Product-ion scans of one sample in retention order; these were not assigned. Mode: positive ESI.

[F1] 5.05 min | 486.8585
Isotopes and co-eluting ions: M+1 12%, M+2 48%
strong (>30%): 94.9317 136.9424 192.9141 191.9842
medium (5-30%): 234.9163 143.0110 176.8865 178.8865 260.8283 272.8734 290.9004 291.0442 299.8149 326.8293 362.7376 384.9325 452.7280 470.6919 327.6505 327.8897 329.1353 329.9083

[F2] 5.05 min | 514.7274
strong (>30%): 176.8790
medium (5-30%): 316.7956 136.9440 178.8790 318.8927 314.7976 372.7657 452.7130 94.9344 138.9413 160.9008 234.9228 370.7794 416.7320
weak (<5%): 146.1031 192.9122 218.9100 220.9170 236.9282 260.2181 274.9271 290.8956

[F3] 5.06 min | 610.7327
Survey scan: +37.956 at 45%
strong (>30%): 370.7740 316.8006 314.8026 176.8790 234.9185 355.0831 414.7834
medium (5-30%): 412.7822 178.8827 426.7960 468.7425 486.8105 590.6342 136.9440 212.0918 218.9475 221.0946 276.8482 281.0497 308.7800 316.9332 322.6860

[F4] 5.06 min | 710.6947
strong (>30%): 176.8790 452.7071 550.7057 470.7528 414.7748 416.8898 178.8808 356.8649 416.7635
medium (5-30%): 370.7740 372.7549 454.8416 468.7638 488.8001 512.7567 526.7418 568.7494 58.9164 124.9736 180.8675 189.8501 248.1532

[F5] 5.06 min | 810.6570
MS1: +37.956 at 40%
strong (>30%): 606.6678 552.6962 650.6833 176.8809 508.6946
medium (5-30%): 608.6599 550.6958 590.6410 704.6609 452.7160 568.7460 570.7252 688.6257 454.7247 472.7522 524.7825 554.6902 554.8293 592.6202 592.7742 593.6470 648.6881

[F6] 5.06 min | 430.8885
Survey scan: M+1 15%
strong (>30%): 136.9458
medium (5-30%): 234.9294

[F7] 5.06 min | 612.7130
strong (>30%): 176.8791 452.7162 372.7659 234.9250 136.9441 370.7742
medium (5-30%): 318.8954 356.8678 178.8847 314.8028 316.8008 414.7807 236.9174 416.7637 416.8699 470.7165 71.9819 95.0262 137.9475 160.9008 171.0497 175.0819

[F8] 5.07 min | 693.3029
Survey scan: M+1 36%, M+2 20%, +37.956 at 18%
strong (>30%): 693.3029
medium (5-30%): 649.2720 176.8810 631.2538
weak (<5%): 370.7715 619.2566 178.8734 525.8102 675.2856 138.9297 318.8000 372.7523 452.7133 454.7279 473.7950 65.9814 177.8805 187.1412 192.8888 283.9197 316.7957 340.9838

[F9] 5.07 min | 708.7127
strong (>30%): 468.7488 693.3066 176.8810 649.2684 414.7778 512.7633 631.2573 370.7607
medium (5-30%): 178.8715 94.9317 136.9441 234.9207 412.7967 452.7043 486.7208 566.7137 50.0682 63.9774 138.8949 177.1184 177.8824 180.8713

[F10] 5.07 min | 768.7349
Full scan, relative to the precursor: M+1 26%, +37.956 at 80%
strong (>30%): 510.7604 412.7767 176.8791 468.7458 566.7472
medium (5-30%): 512.7633 414.7693 528.7953 430.8181 608.7295 178.8772 330.8357 332.8326 370.7661 472.8196 550.6993 610.7353 314.8003 372.8445 374.8391 428.8164 474.7928

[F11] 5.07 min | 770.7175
strong (>30%): 550.6960 468.7519 566.7305 512.7570 470.7469 176.8828 568.7228 412.7910 414.7864 510.7572
medium (5-30%): 370.7634 610.7596 452.7192 648.7027 178.8734 514.7606 528.7921 316.7982 416.7752 432.8156 530.7913 314.7978

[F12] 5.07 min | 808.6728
strong (>30%): 550.7026 568.7228 470.7348 648.6705
medium (5-30%): 176.8810 178.8772 452.7013 468.7458 514.8563 552.6832 566.7305 606.6543 412.7824 508.6726 512.7633 591.6390 593.6301 414.7807 416.8785 454.8478 552.8385 566.9847

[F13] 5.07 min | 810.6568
strong (>30%): 606.6682 552.6964 650.6801 176.8772 550.6960
medium (5-30%): 508.6853 608.6740 704.6389 452.7192 570.7456 590.6412 178.8828 454.7159 470.7531 568.7396 688.6224 374.8635 412.8538 456.8161 468.7640 494.7780 554.7037

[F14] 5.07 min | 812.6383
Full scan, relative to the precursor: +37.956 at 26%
strong (>30%): 608.6602 590.6310 688.6150 176.8810 552.6865
medium (5-30%): 554.6872 606.6785 510.6937 550.7554 592.6307 646.6104 652.6676 494.7874 556.8043 592.7539 650.6693 706.6548 175.9551 178.8828 452.7192 454.6979 508.6948

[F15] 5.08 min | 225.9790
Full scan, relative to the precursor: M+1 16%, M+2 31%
strong (>30%): 107.0554 66.0510 79.0599 93.0474 106.0370 120.0583 155.0718 209.8180 131.8335 132.1452 134.1560 136.9474 138.9678 139.9952 141.0348 143.9453 149.0893 152.1473 154.8339 156.1271 156.8479 156.9536

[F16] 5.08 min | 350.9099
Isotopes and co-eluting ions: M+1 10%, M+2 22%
strong (>30%): 136.9441
medium (5-30%): 94.9290 176.8847 54.9354 58.0780 112.9538 152.8849 155.8515 234.9186 258.2067 295.9100 318.0402
weak (<5%): 224.0405 225.0218 227.0354 228.0402 229.1536 230.1056 232.9218 237.7770 241.8380 242.1222

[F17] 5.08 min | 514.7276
strong (>30%): 176.8791
medium (5-30%): 178.8847 314.8053 316.8008 318.9054 136.9474 220.9171 372.7577 452.7162 493.0882
weak (<5%): 94.9372 140.0751 152.9353 160.9026 192.9103 206.1092 218.9392 234.9358 236.1221 236.2754 236.9413 252.7617

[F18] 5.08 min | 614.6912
strong (>30%): 176.8810 454.7039
medium (5-30%): 452.7192 136.9425 396.8048 418.8953 508.6885 178.8809 243.1467 276.8741 314.8601 316.7957 320.8937 334.3804 358.8377 372.7957 374.7737 390.7281 412.8338 428.7931 446.6961
weak (<5%): 179.7824

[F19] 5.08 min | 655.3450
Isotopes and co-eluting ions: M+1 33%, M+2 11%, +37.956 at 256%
strong (>30%): 655.3452
medium (5-30%): 176.8810 611.3120
weak (<5%): 178.8828 637.3488 646.5997 648.5810 653.3392 69.9657 77.9653 83.9865 94.9358 158.2008 164.1094 177.8805 189.1846 221.9251 253.8935 293.6804 311.1133 330.8331 346.9055

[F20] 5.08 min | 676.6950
strong (>30%): 508.6853 454.7159 176.8828
medium (5-30%): 655.3416 452.7103 552.6931 178.8809 372.7740 510.6873 456.7020 472.7555 374.7765 470.7378 611.3085
weak (<5%): 94.9290 138.9264 163.8215 185.8994 227.9638 316.8058 354.7788 371.7816

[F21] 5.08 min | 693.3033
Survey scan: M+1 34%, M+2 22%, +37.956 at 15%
strong (>30%): 693.3029
medium (5-30%): 649.2827 176.8828 631.2573
weak (<5%): 675.2930 525.8070 619.2706 177.8861 178.8809 370.7823 372.7876 452.7192 454.7279 508.6916 510.6810 663.2551 691.1546 103.0454 146.0471 221.8476 314.7978 324.3899

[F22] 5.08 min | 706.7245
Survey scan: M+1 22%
strong (>30%): 693.2992 176.8772 412.7710
medium (5-30%): 510.7667 649.2720 178.8772 94.9290 180.8751 314.8053 370.7715 372.8445 608.6359 631.2750
weak (<5%): 103.8817 138.9198 179.9426 191.9628 201.2594 244.9514 247.0322 300.8477 385.2084

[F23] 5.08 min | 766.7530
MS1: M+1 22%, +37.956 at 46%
strong (>30%): 526.7903 510.7477 412.7853 428.8164 176.8847 330.8280 372.8500 374.8418 178.8753 472.7860 608.7330
medium (5-30%): 570.7020 64.0786 97.1255 129.8562 137.1662 180.1029 180.8808 191.9180 217.9505 288.0670 303.2046

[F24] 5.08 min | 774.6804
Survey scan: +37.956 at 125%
strong (>30%): 606.6682 552.6898 590.6549 176.8791 508.6885 608.6705 454.7189
medium (5-30%): 554.6938 510.6810 550.6993 570.7255 591.6253 650.6873 470.7592 516.7170 568.7329 178.8828 416.7694 452.7252 472.7433 592.6410 599.6272

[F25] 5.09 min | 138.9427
strong (>30%): 40.9624 94.9317
weak (<5%): 56.9653

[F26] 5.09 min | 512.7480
strong (>30%): 176.8810 314.7928 178.8772 370.7607
medium (5-30%): 316.8008 414.7664 136.9458 218.9580 234.9186
weak (<5%): 40.9606 94.9290 145.9130 167.9957 185.9971 321.8611 456.7110 485.5836 500.5624 318.8126 322.2647 323.9496 325.0433

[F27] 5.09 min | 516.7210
strong (>30%): 176.8866 178.8772
medium (5-30%): 318.8000 314.8003 454.7099 180.8713 298.8279 316.8108 320.8937 94.9358 160.9062 234.9100 249.9809 274.9109 283.9127 336.8830 370.7688 372.7496 396.7964 414.7693 418.7342 321.3571

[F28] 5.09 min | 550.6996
strong (>30%): 176.8829 452.7133
medium (5-30%): 81.1149 316.2207 77.9417 88.8791 147.9436 178.8809 221.1908 251.1622 262.0646 298.8206 314.8152 319.9529 354.7947 488.7227 340.1876 347.2039 347.7331 348.3938 348.7375 349.8250

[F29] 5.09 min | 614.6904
strong (>30%): 176.8772 454.7129 452.7192 178.8809 374.7602 396.8076 508.7012
medium (5-30%): 314.8552 316.8033 318.8979 370.7661 372.7632 418.8780 159.1745 164.8791 224.9080 276.8858 298.8449 311.6812 320.9012 358.8431 391.6676

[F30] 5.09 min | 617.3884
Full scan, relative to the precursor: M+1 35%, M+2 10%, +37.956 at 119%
strong (>30%): 617.3905
medium (5-30%): 176.8829
weak (<5%): 399.2553 172.0787 314.8527 555.3825 559.7131 599.3726 86.0964 118.0007 138.0003 142.1602 169.9395 178.8772 194.0010 195.9516 253.1685 298.8157 370.7688 372.7767 377.8435 435.2428

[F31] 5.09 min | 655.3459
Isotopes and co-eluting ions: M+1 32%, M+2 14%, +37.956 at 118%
strong (>30%): 655.3452
medium (5-30%): 617.3870 176.8829
weak (<5%): 178.8772 637.3275 227.1582 396.7992 536.2805 593.3323 611.3398 638.3141 646.6069 94.9303 96.9234 117.9503 129.9796 154.9493 179.8597 181.7778 186.8107 247.9408 264.9665

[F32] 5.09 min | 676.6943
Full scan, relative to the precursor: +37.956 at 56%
strong (>30%): 508.6821 454.7129 452.7162
medium (5-30%): 176.8829 510.6937 552.7130 178.8772 470.7470 472.7433 370.7742 372.7469 374.7629 416.7752 464.5320 550.6927 570.7356
weak (<5%): 133.8827 271.7626 314.7928 316.7932 320.1414 339.8119

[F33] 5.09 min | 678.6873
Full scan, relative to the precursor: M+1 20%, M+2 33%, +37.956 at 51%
strong (>30%): 510.6873
medium (5-30%): 456.7170 454.7189 176.8772 452.7103 508.6917 554.6740 178.8866 372.7686 472.7555 75.0789 77.9070 80.1143 128.0083 177.8842 316.8133 374.7493 398.3516 414.7721 441.8588 458.6954 459.9454

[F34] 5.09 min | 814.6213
strong (>30%): 592.6342 690.6079 646.5961 610.6694 176.8829
medium (5-30%): 590.6481 648.6025 708.6400 510.6937 550.7488 556.6948 586.6077 594.7538 608.6914 632.7164 770.5464 178.8847 219.8593 361.8470 414.8008 427.8449 436.7218

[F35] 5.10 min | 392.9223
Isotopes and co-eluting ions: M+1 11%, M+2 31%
strong (>30%): 136.9458 176.8791 178.8791 66.9024 97.0480
medium (5-30%): 248.9177 249.7499 249.9054 250.2587 252.0650 254.2116 256.1850 259.1244 261.9099 262.7271 262.9594 263.8193 267.7463 272.2192 277.0471 278.3118 279.0719

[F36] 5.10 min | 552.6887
strong (>30%): 176.8810 452.7103 454.7099
medium (5-30%): 178.8772 314.8028 316.7907 122.1493 138.9446 102.8929 109.9863 136.9408 236.8958 246.7628 261.0736 325.6517 370.7580 486.4604 490.9871 508.6695 511.3736 326.0348 327.2845

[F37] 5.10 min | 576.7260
strong (>30%): 176.8810 452.7222
medium (5-30%): 372.7578 314.7928 178.8715 316.7957 370.7688
weak (<5%): 90.0409 94.9249 180.8581 235.0435 251.8263 275.7994 318.8126 329.2068 374.8663 414.7693 416.7838 451.3149 454.7279 460.8108 470.6951

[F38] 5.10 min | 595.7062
strong (>30%): 176.8754 178.8791 452.7342
medium (5-30%): 94.9344 113.0973 314.7878 316.7907 337.2777 346.1102 367.7657 399.7638 449.2602 471.8423 473.7981 500.7102 404.8517 408.6839 408.9851 409.7813 413.4166 416.9359 418.1075

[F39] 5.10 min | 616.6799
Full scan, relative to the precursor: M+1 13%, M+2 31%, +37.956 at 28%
strong (>30%): 454.7099 176.8791 396.8076 510.6810 178.8828 314.8701
medium (5-30%): 276.8600 298.8400 316.8083 354.7920 358.8351 364.2195 370.7688 372.7578 374.7574 376.8661 384.7094 398.7949 435.9849 452.7073 453.7185 456.6960

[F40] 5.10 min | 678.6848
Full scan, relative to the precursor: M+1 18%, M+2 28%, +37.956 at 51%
strong (>30%): 510.6905 176.8810 454.7099
medium (5-30%): 456.7290 554.7004 178.8885 452.7192 508.6790 512.6806 617.3870 165.1192 204.0583 235.8716 240.0253 254.1869 257.2456 367.6822 370.7553 379.7609 414.7693 455.1386 460.5122

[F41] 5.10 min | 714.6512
strong (>30%): 590.6310 510.6969 176.8829
medium (5-30%): 178.8772 416.8756 454.7219 528.6467 528.7695 554.6674 75.9778 307.9361 314.8152 358.7473 370.7607 396.7880 420.8535 452.7222 454.1467 454.9317 456.8191 460.2498 468.7610

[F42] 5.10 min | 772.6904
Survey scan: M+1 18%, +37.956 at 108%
strong (>30%): 550.6960 606.6716 508.6853 176.8772 552.7162 568.7095
medium (5-30%): 470.7409 648.6920 452.7133 512.7443 514.7383 370.7850 454.7069 510.6747 590.6140 650.6658 81.1035 152.8415 177.8842 189.0493 232.9475 295.2673

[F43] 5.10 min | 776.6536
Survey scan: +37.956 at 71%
strong (>30%): 590.6310 608.6636
medium (5-30%): 176.8810 592.6171 510.6873 554.7004 552.7031 178.8847 456.7230 470.7500 472.7310 508.6980 550.6763 568.7296 591.6287 600.6497 606.6578
weak (<5%): 71.0703 154.9773 178.1918 333.1839 337.2184

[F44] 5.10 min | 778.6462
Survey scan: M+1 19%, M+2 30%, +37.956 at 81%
strong (>30%): 592.6410 610.6659
medium (5-30%): 176.8791 590.6481 594.6304 510.6873 512.6743 541.6803 591.6356 593.6473
weak (<5%): 165.9654 166.8029 167.8792 173.1810 174.1775 178.8734 239.2855 243.2936 285.2284 290.2321 378.7401 381.9908

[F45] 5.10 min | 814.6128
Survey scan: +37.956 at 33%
strong (>30%): 646.6069 592.6342 648.5882 690.6264 176.8847
medium (5-30%): 534.7098 550.7521 590.6242 594.7538 610.6694 40.0207 82.9504 213.8516 323.3732 368.7582 371.1288 443.2602 456.7170 496.7588 511.1226 512.6997 514.7989

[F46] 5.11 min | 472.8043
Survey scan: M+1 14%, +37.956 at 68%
strong (>30%): 176.8795 276.8350
medium (5-30%): 374.8127 178.8795
weak (<5%): 144.0975 178.0459 232.8387 292.8628 314.8085 316.8115 357.3201 454.4174 300.8801 301.2068 310.9703 314.1730 317.2344 317.9933 319.9963 324.0895 325.0466 335.2504

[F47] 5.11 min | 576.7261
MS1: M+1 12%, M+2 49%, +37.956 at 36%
strong (>30%): 452.7203 176.8777
medium (5-30%): 314.7986 372.7749 178.8757 316.8015 370.7724 94.9319 416.7819 180.8699 276.8350 318.8058 336.7832 378.7984 379.8412 414.7645 432.2730 434.7192 451.3220 454.7320 470.7115 525.9662

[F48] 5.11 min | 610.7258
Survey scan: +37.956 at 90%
strong (>30%): 414.7473 370.7697 176.8833 356.0885 178.8832 281.0670 314.8110 316.7990 355.0788 388.7397 412.7805 452.7143
medium (5-30%): 79.1088 121.9213 202.8981 215.1653 267.0070 286.1389 308.7809 335.7266 337.3198 340.0692

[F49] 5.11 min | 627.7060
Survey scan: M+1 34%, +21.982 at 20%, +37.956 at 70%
strong (>30%): 176.8777 178.8851
medium (5-30%): 52.0577 59.9665 63.9832 71.0503 157.8708 185.8327 234.8459 261.7422 314.8060 326.0127 355.0920 370.7778 389.1278 398.1843 414.7330 399.2057 400.9091 401.4468 402.0102 405.1553

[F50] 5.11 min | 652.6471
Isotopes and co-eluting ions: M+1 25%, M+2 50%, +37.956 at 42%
strong (>30%): 454.7260 176.8814 358.8359 452.7173 456.8112 554.6455 590.6221 118.1002 372.7749 396.8113 400.9007 494.8573 510.6949 552.6879 565.1537 590.4992 594.6216 622.6586
medium (5-30%): 406.4208 411.1489 413.4204 414.7559

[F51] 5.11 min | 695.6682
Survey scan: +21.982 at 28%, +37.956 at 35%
strong (>30%): 176.8795
medium (5-30%): 178.8814 651.2983 43.0177 82.1181 164.1026 184.8398 234.8976 258.2954 294.2594 346.1162 433.3518 455.7335 470.2390 473.8267 474.9256 475.7590 483.4163 486.9669 501.8095 510.6790 527.7823

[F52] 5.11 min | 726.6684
strong (>30%): 176.8814 432.8634
medium (5-30%): 496.7130 94.9319 145.0370 178.8738 181.0343 186.7957 272.8602 306.0949 353.6925 398.2179 470.8121 479.1092 502.7355 513.8057 532.6396 540.7367 549.6392 550.6677 571.2877 629.1984

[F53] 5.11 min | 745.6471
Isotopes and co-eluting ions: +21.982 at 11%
strong (>30%): 176.8795 178.8738 113.0318 169.8593 213.1067 228.2615 303.6925 382.7529 461.3339 462.4817 497.0795 515.6678 584.7792 590.6563 591.6199 592.6219 593.4022 632.3715 683.4485 715.5384 743.9650
medium (5-30%): 536.6138

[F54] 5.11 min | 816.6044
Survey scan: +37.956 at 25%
strong (>30%): 648.6005 176.8795 594.6421 592.6356
medium (5-30%): 101.9714 178.8908 429.9386 430.8541 452.7203 454.7560 456.6790 516.7853 534.7338 536.6985 541.9041 551.6377 552.7539 554.6918 568.6605 576.8199 582.6978 583.5903

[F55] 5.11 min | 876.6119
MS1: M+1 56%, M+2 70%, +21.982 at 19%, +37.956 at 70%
strong (>30%): 646.6048 690.6096 648.5969
medium (5-30%): 592.6424 692.6201 176.8795 610.6569 628.6133 659.6169 660.5919 692.7755 89.9584 102.0211 108.1300 136.9461 138.9234 178.8757 180.8812 266.0686 316.2639 391.4544 560.2432

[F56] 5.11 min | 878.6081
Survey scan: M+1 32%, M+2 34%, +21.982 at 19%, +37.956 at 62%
strong (>30%): 648.6076
medium (5-30%): 650.5920 692.6053 594.6456 690.6058 176.8814 610.6360 611.6644 646.5977 661.5892 187.1647 203.1143 289.3357 392.9323 416.2914 440.3014 463.0138 554.6885 590.6358 592.6356 596.6212 612.6068

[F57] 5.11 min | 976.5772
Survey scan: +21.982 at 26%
strong (>30%): 728.5441 730.5635 746.5970 792.5693 729.5421 731.5363 732.5553 748.5875 790.5883
medium (5-30%): 176.8758 220.2518 247.9082 338.1851 403.3780 443.4802 547.6970 564.7262 605.7491 648.5826 652.6440 660.5811 692.6091

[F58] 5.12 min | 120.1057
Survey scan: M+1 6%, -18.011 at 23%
strong (>30%): 58.0664 102.0949 59.0752
medium (5-30%): 43.0196 120.1063 60.0852
weak (<5%): 74.0983 45.0582 56.0526 73.0916 92.0202

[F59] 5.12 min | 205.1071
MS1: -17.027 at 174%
strong (>30%): 100.0224
medium (5-30%): 60.0819 85.0293 146.0356 58.0664 67.0429 74.0064 102.0949 44.0497 46.0675 59.0752 84.0473 118.0376
weak (<5%): 56.0516 65.0408 71.0468 72.0560 82.0659 86.0392 91.0548 100.9719 120.1048

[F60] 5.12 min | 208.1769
strong (>30%): 208.1748
medium (5-30%): 193.1490 86.0353 100.0181 178.1284
weak (<5%): 82.8815 94.0658 126.0288 137.0876 151.0714 151.8912 165.1214 192.1405 140.1469 140.8382 142.0031 142.8215 143.1728 143.8277 144.0317 144.8661 145.1656

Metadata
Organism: Homo sapiens
Acquired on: ABI Sciex 6600 TripleTOF
Preparation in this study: Cells extracted with acetonitrile:methanol:water 2:2:1 with labeled internal standards, homogenized, sonicated, dried, reconstituted in 50% acetonitrile; HILIC (BEH Amide) UPLC with TripleTOF 6600 IDA, positive mode.
Genotype: wild type
Strain: MCF-7
Material: breast cancer cells
This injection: chromatography: Reversed phase; ACQUITY UPLC BEH Amide (100 x 2.1mm,1.7um)
Dataset: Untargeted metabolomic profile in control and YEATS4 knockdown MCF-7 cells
